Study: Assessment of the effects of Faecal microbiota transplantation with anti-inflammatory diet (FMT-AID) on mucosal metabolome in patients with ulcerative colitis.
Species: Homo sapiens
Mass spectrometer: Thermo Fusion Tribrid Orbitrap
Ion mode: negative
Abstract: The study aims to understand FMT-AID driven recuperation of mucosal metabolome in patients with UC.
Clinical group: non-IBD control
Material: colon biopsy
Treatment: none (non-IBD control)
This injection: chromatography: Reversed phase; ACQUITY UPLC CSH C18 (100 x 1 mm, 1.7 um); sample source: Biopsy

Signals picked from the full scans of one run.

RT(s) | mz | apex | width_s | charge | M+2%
649 | 323.2210 | 1.9e5 | 11 | 1 | -
649 | 489.2619 | 1.7e5 | 7 | - | -
649 | 397.2369 | 1.1e5 | 9 | - | -
649 | 612.3321 | 9.4e4 | 9 | - | -
649 | 313.2389 | 8.5e4 | 9 | - | -
649 | 351.1871 | 6.2e4 | 10 | - | -
649 | 333.2806 | 5.3e4 | 16 | - | -
649 | 277.1812 | 4.9e4 | 9 | - | -
649 | 415.2475 | 4.0e4 | 5 | - | -
649 | 532.3421 | 2.5e4 | 7 | - | -
649 | 524.3741 | 2.2e4 | 9 | - | -
651 | 519.2532 | 1.8e5 | 7 | 1 | 29
651 | 333.2209 | 1.6e5 | 10 | 1 | 29
651 | 504.3109 | 1.4e5 | 7 | 1 | -
651 | 650.2785 | 1.2e5 | 12 | 1 | -
651 | 367.2474 | 8.8e4 | 12 | 1 | -
651 | 581.3224 | 8.6e4 | 12 | - | -
651 | 239.1292 | 5.2e4 | 47 | - | -
651 | 700.3073 | 4.6e4 | 7 | - | -
651 | 393.2787 | 4.0e4 | 8 | - | -
651 | 353.1846 | 3.1e4 | 7 | - | -
651 | 622.2915 | 2.8e4 | 7 | - | -
652 | 554.3841 | 2.3e5 | 8 | 1 | -
652 | 403.3075 | 7.6e4 | 9 | - | -
652 | 709.4089 | 5.9e4 | 7 | - | -
652 | 636.2635 | 5.1e4 | 7 | - | -
652 | 119.0695 | 2.4e4 | 14 | - | -
652 | 522.3581 | 2.2e4 | 14 | - | -
654 | 458.2691 | 1.9e5 | 8 | 1 | -
654 | 576.2047 | 1.3e5 | 10 | 1 | -
654 | 594.2828 | 8.6e4 | 10 | 1 | -
654 | 476.2591 | 6.9e4 | 10 | - | -
654 | 335.2366 | 3.1e4 | 12 | - | -
654 | 626.2208 | 2.2e4 | 9 | - | -
654 | 534.2386 | 2.2e4 | 16 | - | -
654 | 727.4197 | 2.1e4 | 12 | - | -
654 | 284.2237 | 1.3e4 | 8 | - | -
656 | 590.3479 | 2.0e5 | 7 | 1 | -
656 | 635.4808 | 7.0e4 | 5 | - | -
656 | 522.3943 | 2.9e4 | 15 | - | -
